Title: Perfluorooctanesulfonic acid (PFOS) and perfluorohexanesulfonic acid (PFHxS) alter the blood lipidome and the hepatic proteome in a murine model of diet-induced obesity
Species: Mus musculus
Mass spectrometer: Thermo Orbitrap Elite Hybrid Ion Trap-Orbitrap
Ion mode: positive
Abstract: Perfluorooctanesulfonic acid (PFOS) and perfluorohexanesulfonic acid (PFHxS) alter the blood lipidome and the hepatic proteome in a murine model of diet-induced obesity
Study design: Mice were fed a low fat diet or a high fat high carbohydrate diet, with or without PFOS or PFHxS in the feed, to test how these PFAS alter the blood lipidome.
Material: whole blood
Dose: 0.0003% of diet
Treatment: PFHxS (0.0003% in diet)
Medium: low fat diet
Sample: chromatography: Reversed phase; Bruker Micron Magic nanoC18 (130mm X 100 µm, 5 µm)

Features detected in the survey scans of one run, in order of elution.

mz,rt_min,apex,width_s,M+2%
527.158,0.10,1.4e4,13,-
352.267,0.25,1.3e4,18,-
371.168,2.64,6.6e3,18,-
405.152,2.64,5.0e3,18,-
415.194,2.64,4.8e3,18,-
388.254,2.64,2.5e3,18,-
583.255,2.64,2.4e3,18,-
523.263,2.71,5.8e3,18,-
567.288,2.71,5.7e3,14,-
611.312,2.71,5.3e3,18,-
414.270,2.71,5.1e3,21,-
407.035,2.71,4.1e3,18,-
655.338,2.71,3.5e3,18,-
699.365,2.71,2.7e3,14,-
495.241,2.71,2.2e3,18,-
379.136,2.71,2.0e3,18,-
363.162,2.79,7.3e3,18,-
514.108,2.79,7.1e3,18,-
398.041,2.79,6.8e3,21,-
386.007,2.79,6.6e3,21,-
351.015,2.79,4.9e3,14,-
353.013,2.79,4.2e3,14,-
407.189,2.79,4.2e3,18,-
357.013,2.79,3.9e3,21,-
413.052,2.79,3.4e3,18,-
451.215,2.79,3.2e3,18,-
469.329,2.79,3.1e3,14,-
446.045,2.79,2.8e3,21,-
440.029,2.79,1.5e3,17,-
392.024,2.87,1.2e4,21,-
431.035,2.87,6.6e3,19,-
425.287,2.87,6.4e3,21,-
557.094,2.87,5.4e3,23,-
425.018,2.87,4.4e3,17,-
615.139,2.87,3.9e3,22,-
689.210,2.87,3.0e3,20,-
425.215,2.87,2.7e3,17,-
543.048,2.87,2.5e3,12,-
504.038,2.87,2.5e3,12,-
437.052,2.87,2.3e3,14,-
363.090,2.87,1.9e3,12,-
527.068,2.87,1.8e3,17,-
601.087,2.87,1.5e3,24,-
462.147,2.94,6.7e3,31,-
516.130,2.94,2.8e3,16,-
470.046,2.94,2.6e3,11,-
582.060,2.94,1.9e3,10,-
621.070,2.94,1.5e3,11,-
506.104,2.94,1.1e3,22,-
579.106,2.99,2.4e3,14,-
476.063,2.99,2.1e3,11,-
563.074,2.99,2.0e3,22,32
491.052,2.99,1.4e3,22,-
581.103,2.99,7.0e2,8,-
926.268,3.03,1.4e3,21,-
889.232,3.03,1.4e3,29,-
850.251,3.03,9.6e2,16,-
1004.245,3.03,9.6e2,12,-
579.124,3.03,7.8e2,21,-
469.106,3.03,6.6e2,13,-
506.087,3.03,6.4e2,34,-
433.083,3.03,6.1e2,19,-
776.233,3.03,6.1e2,18,-
998.288,3.05,2.4e3,21,80
1073.307,3.05,1.9e3,16,63
1146.326,3.05,1.4e3,13,71
965.249,3.05,1.3e3,28,-
1039.269,3.05,1.3e3,35,-
1220.345,3.05,1.1e3,11,110
929.226,3.05,9.4e2,15,-
908.239,3.05,6.1e2,13,-
984.257,3.05,5.7e2,10,-
1114.288,3.05,5.6e2,24,-
356.074,3.08,2.1e3,11,-
1072.307,3.08,1.6e3,13,-
1149.326,3.16,8.0e2,12,-
909.240,3.16,6.2e2,13,-
577.126,3.19,3.6e3,24,-
686.200,3.19,2.6e3,21,-
758.222,3.19,2.5e3,7,-
667.176,3.19,2.0e3,48,46
505.087,3.19,1.9e3,100,-
741.195,3.19,1.4e3,11,-
651.145,3.19,1.1e3,27,-
891.231,3.19,1.1e3,21,-
890.233,3.19,9.8e2,38,-
580.106,3.19,9.0e2,22,-
982.257,3.19,8.5e2,11,-
1112.290,3.19,7.7e2,34,-
832.240,3.19,7.7e2,16,-
1185.308,3.19,7.6e2,39,-
653.125,3.19,5.3e2,36,-
428.891,3.19,5.2e2,11,-
593.158,3.21,4.4e3,67,28
963.251,3.21,1.6e3,24,-
1037.271,3.21,1.5e3,24,-
815.214,3.21,1.5e3,12,-
1113.289,3.21,9.0e2,35,-
1040.269,3.21,7.8e2,22,-
1111.289,3.21,6.8e2,56,-
966.250,3.21,6.8e2,32,-
449.114,3.55,6.6e2,24,-
539.162,3.57,5.6e2,45,-
393.083,3.62,1.0e3,18,-
615.140,3.62,6.0e2,12,-
596.155,3.67,5.7e2,27,-
382.837,3.70,1.1e3,9,-
502.786,3.70,9.0e2,12,-
962.762,3.70,9.0e2,30,-
376.820,3.70,7.2e2,9,-
732.774,3.70,6.1e2,9,-
743.193,3.70,5.9e2,18,-
612.825,3.70,5.6e2,20,-
507.084,3.70,5.1e2,17,-
847.768,3.73,5.1e2,9,-
447.123,3.75,9.8e2,11,-
373.081,3.75,5.3e2,38,-
742.195,3.77,6.4e2,33,-
967.717,3.80,7.8e2,29,-
758.221,3.80,5.2e2,17,-
430.888,3.98,3.0e3,11,-
432.885,3.98,2.4e3,12,-
428.891,3.98,1.4e3,14,-
434.882,3.98,8.9e2,14,-
361.025,3.98,8.7e2,28,-
596.155,3.98,6.1e2,20,-
404.819,3.98,5.3e2,26,-
686.200,4.01,6.3e2,41,-
982.583,4.03,7.3e2,20,-
732.774,4.03,5.4e2,16,-
644.718,4.05,1.2e3,14,-
972.673,4.08,7.3e2,45,-
622.736,4.08,6.2e2,52,-
977.628,4.08,5.6e2,25,-
506.087,4.27,5.6e2,40,-
506.104,4.31,5.5e2,21,-
391.284,4.39,1.2e3,62,-
540.733,4.51,6.3e2,31,-
660.683,4.51,6.1e2,10,-
884.616,4.51,6.1e2,14,-
982.584,4.51,6.1e2,21,-
764.667,4.53,1.3e3,10,-
524.768,4.53,1.0e3,87,-
704.647,4.53,5.6e2,9,-
430.888,4.55,1.4e3,7,-
742.685,4.55,8.4e2,13,-
977.628,4.55,6.6e2,31,-
741.195,4.62,5.4e2,46,-
786.649,4.65,6.0e2,19,-
808.631,4.80,5.9e2,21,-
430.889,4.88,2.1e3,6,-
432.885,4.88,2.1e3,6,-
428.891,4.88,1.1e3,9,-
581.102,4.88,5.8e2,50,-
463.146,4.93,1.3e3,68,-
543.118,4.93,6.1e2,17,-
468.101,4.95,1.6e3,58,-
686.200,4.95,8.0e2,49,-
613.181,5.00,7.3e2,22,-
615.140,5.02,7.7e2,39,-
660.683,5.02,6.4e2,9,-
704.647,5.02,6.0e2,28,-
651.145,5.02,5.8e2,30,-
541.121,5.06,2.3e3,59,-
539.162,5.06,8.5e2,50,-
786.649,5.08,7.0e2,22,-
579.123,5.08,6.0e2,33,-
537.165,5.11,2.9e3,65,-
469.099,5.11,1.2e3,53,-
610.184,5.13,6.3e3,58,33
538.162,5.13,2.4e3,70,-
684.203,5.13,2.1e3,58,-
464.143,5.13,1.2e3,37,-
578.126,5.13,9.6e2,48,-
491.053,5.13,7.6e2,36,-
393.083,5.16,1.0e3,52,-
393.297,5.16,5.3e2,39,-
506.086,5.16,5.3e2,45,-
669.174,5.18,5.1e2,45,-
562.715,5.20,7.9e2,20,-
688.681,5.20,7.1e2,17,-
490.055,5.25,8.4e2,45,-
616.140,5.25,5.1e2,24,-
506.104,5.27,6.3e2,42,-
546.750,5.32,6.5e2,28,-
868.559,5.32,5.3e2,10,-
542.121,5.37,8.0e2,54,-
428.891,5.48,5.2e2,22,-
613.182,5.57,6.7e2,9,-
393.298,5.57,5.1e2,11,-
568.732,5.60,5.4e2,28,-
562.715,5.72,9.1e2,11,-
868.560,5.81,8.8e2,16,-
732.645,5.81,6.0e2,14,-
666.699,5.86,9.3e2,51,-
704.646,5.86,9.0e2,17,-
808.630,5.86,5.1e2,34,-
539.162,5.91,6.5e2,23,-
688.681,6.03,6.6e2,58,-
710.663,6.03,5.6e2,26,-
726.628,6.05,9.3e2,58,-
568.732,6.05,8.2e2,58,-
449.114,6.05,5.4e2,7,-
764.666,6.05,5.2e2,45,-
686.200,6.07,5.6e2,34,-
682.664,6.10,5.7e2,25,-
741.195,6.17,5.4e2,49,-
824.596,6.19,8.6e2,22,-
522.136,6.19,7.7e2,51,-
393.297,6.19,7.2e2,39,-
675.692,6.19,6.9e2,55,-
428.891,6.19,6.6e2,17,-
546.750,6.21,9.7e2,48,-
669.675,6.21,6.1e2,35,-
448.783,6.30,6.5e2,29,-
581.102,6.32,6.4e2,28,-
506.104,6.39,6.7e2,49,-
868.560,6.39,5.9e2,17,-
758.221,6.39,5.7e2,21,-
391.284,6.42,5.6e2,31,-
590.714,6.44,9.8e2,62,-
584.697,6.49,1.2e3,34,-
540.733,6.49,6.8e2,35,-
660.682,6.49,5.3e2,7,-
413.266,6.51,1.2e3,63,-
506.086,6.54,5.6e2,26,-
686.201,6.59,5.1e2,19,-
430.888,6.64,2.0e3,7,-
432.885,6.64,1.8e3,9,-
434.882,6.64,7.0e2,10,-
758.221,6.64,6.4e2,13,-
651.145,6.90,5.3e2,63,-
430.888,6.92,1.5e3,11,-
613.182,6.97,5.6e2,36,-
491.052,7.08,5.5e2,28,-
506.086,7.45,5.7e2,43,-
651.145,7.45,5.6e2,14,-
542.120,7.53,7.1e2,23,-
669.174,7.53,5.3e2,31,-
539.163,7.64,6.8e2,22,-
758.221,7.74,6.7e2,11,-
613.182,7.74,6.0e2,17,-
686.201,7.74,5.8e2,15,-
356.074,7.74,5.4e2,41,-
580.105,7.80,6.9e2,58,-
741.195,7.82,7.0e2,73,-
668.177,7.90,8.1e2,19,-
361.025,7.92,6.9e2,25,-
490.055,7.97,7.7e2,26,-
542.120,7.97,5.7e2,14,-
506.104,8.02,6.0e2,96,-
793.797,8.06,5.1e2,9,-
393.298,8.09,9.1e2,24,-
522.136,8.09,8.9e2,116,-
579.123,8.09,6.5e2,46,-
413.266,8.11,1.3e3,49,-
430.888,8.18,1.6e3,10,-
432.885,8.18,1.3e3,9,-
428.891,8.18,6.4e2,26,-
432.086,8.25,7.1e2,16,-
356.074,8.25,6.7e2,23,-
669.174,8.28,5.1e2,17,-
651.145,8.28,5.1e2,19,-
413.266,8.37,1.2e3,79,-
506.086,8.60,5.9e2,25,-
579.123,8.65,5.9e2,16,-
539.162,8.65,5.5e2,14,-
542.121,8.77,6.5e2,30,-
581.103,8.77,6.0e2,38,-
491.052,8.79,5.9e2,46,-
758.222,8.79,5.3e2,29,-
613.181,8.81,6.4e2,20,-
686.201,8.96,7.1e2,14,-
356.074,8.96,6.4e2,56,-
669.174,8.96,5.2e2,39,-
663.779,8.98,5.1e2,13,-
393.298,9.00,5.7e2,24,-
430.888,9.05,1.7e3,20,-
428.891,9.05,1.0e3,11,-
432.885,9.07,1.5e3,13,-
578.126,9.07,9.2e2,67,-
434.882,9.07,7.4e2,16,-
432.085,9.10,7.5e2,44,-
667.176,9.17,1.5e3,28,-
758.222,9.17,9.0e2,22,-
741.195,9.17,8.4e2,24,-
615.139,9.17,7.8e2,51,-
651.145,9.17,7.4e2,64,-
447.124,9.17,6.5e2,27,-
490.055,9.19,7.9e2,32,-
580.106,9.19,7.1e2,56,-
432.885,9.49,7.9e2,10,-
579.123,9.56,6.3e2,64,-
361.025,9.75,6.8e2,34,-
447.124,9.75,5.4e2,13,-
432.885,9.78,1.1e3,6,-
542.121,9.85,5.7e2,24,-
365.105,9.89,1.3e3,252,-
430.888,9.97,1.3e3,9,-
686.200,10.04,5.1e2,42,-
449.114,10.13,5.9e2,18,-
615.140,10.15,6.2e2,35,-
430.888,10.20,1.5e3,13,-
432.885,10.20,1.3e3,14,-
668.177,10.20,6.0e2,48,-
506.104,10.20,5.6e2,40,-
393.297,10.25,5.4e2,17,-
447.124,10.36,5.2e2,49,-
432.085,10.46,7.2e2,9,-
651.145,10.58,5.7e2,34,-
430.888,10.92,1.4e3,11,-
428.891,10.95,6.4e2,7,-
394.084,11.11,5.4e2,10,-
449.114,11.16,5.8e2,36,-
356.074,11.16,5.7e2,42,-
432.885,11.23,1.3e3,10,-
506.104,11.33,5.3e2,26,-
417.034,11.49,6.8e2,31,-
490.055,11.49,5.9e2,34,-
447.124,11.52,8.3e2,12,-
430.888,12.06,1.8e3,6,-
432.885,12.06,1.2e3,10,-
506.086,12.25,5.1e2,37,-
432.085,12.41,5.8e2,11,-
356.074,12.41,5.1e2,6,-
506.104,12.50,5.2e2,29,-
430.888,12.52,3.0e3,9,-
432.885,12.52,2.4e3,10,-
428.891,12.52,1.9e3,6,-
684.203,12.62,1.2e3,31,-
539.162,12.71,5.1e2,27,-
579.123,12.74,6.2e2,54,-
432.885,12.81,1.9e3,9,-
428.891,12.81,1.1e3,6,-
393.298,12.83,7.0e2,9,-
430.888,13.00,2.3e3,9,-
452.870,13.00,9.0e2,10,-
454.867,13.00,8.5e2,9,-
490.055,13.33,5.3e2,80,-
432.885,13.37,1.4e3,19,-
434.882,13.37,8.2e2,33,-
579.123,13.37,6.1e2,28,-
356.074,13.37,5.6e2,17,-
581.102,13.40,5.3e2,30,-
430.888,13.54,2.5e3,6,-
428.891,13.54,1.1e3,22,-
686.200,13.59,6.1e2,29,-
669.174,13.68,5.7e2,38,-
685.203,13.80,8.0e2,45,-
581.103,13.80,5.3e2,13,-
452.870,13.87,6.4e2,24,-
506.105,13.90,6.8e2,25,-
741.195,13.90,5.8e2,24,-
434.882,13.97,6.9e2,15,-
454.867,13.97,5.1e2,12,-
615.139,14.06,7.3e2,25,-
542.121,14.10,6.5e2,52,-
580.106,14.22,6.3e2,22,-
356.074,14.34,5.1e2,26,-
407.096,14.46,5.1e2,25,-
391.284,14.49,5.3e2,39,-
506.104,14.58,7.1e2,17,-
393.083,14.61,7.6e2,10,-
452.881,14.63,1.1e3,19,-
581.103,14.70,6.1e2,44,-
596.155,14.79,6.1e2,32,-
414.270,14.79,5.2e2,11,-
651.145,14.81,6.2e2,12,-
522.136,14.83,9.4e2,28,-
669.174,14.88,8.6e2,14,-
579.123,14.98,6.0e2,34,-
432.085,15.07,7.2e2,31,-
741.195,15.07,6.9e2,77,-
449.114,15.07,5.8e2,13,-
653.124,15.07,5.4e2,12,-
490.055,15.12,6.4e2,33,-
430.888,15.29,1.4e3,11,-
432.885,15.29,1.3e3,9,-
430.888,15.61,1.7e3,14,-
434.882,15.61,5.6e2,16,-
428.891,15.68,6.2e2,16,-
613.181,15.71,5.1e2,11,-
579.124,15.73,6.9e2,27,-
686.200,15.75,6.3e2,14,-
669.174,15.80,5.6e2,16,-
669.174,15.99,5.1e2,25,-
741.195,16.04,5.6e2,36,-
539.163,16.04,5.2e2,21,-
686.201,16.09,5.1e2,12,-
758.221,16.11,5.7e2,40,-
413.266,16.14,1.3e3,174,-
653.124,16.14,6.2e2,15,-
430.888,16.26,2.2e3,11,-
432.885,16.26,1.7e3,12,-
434.882,16.26,9.7e2,9,-
449.114,16.26,5.8e2,38,-
393.297,16.28,9.8e2,21,-
356.074,16.32,5.6e2,20,-
742.195,16.48,5.3e2,13,-
581.103,16.53,6.2e2,44,-
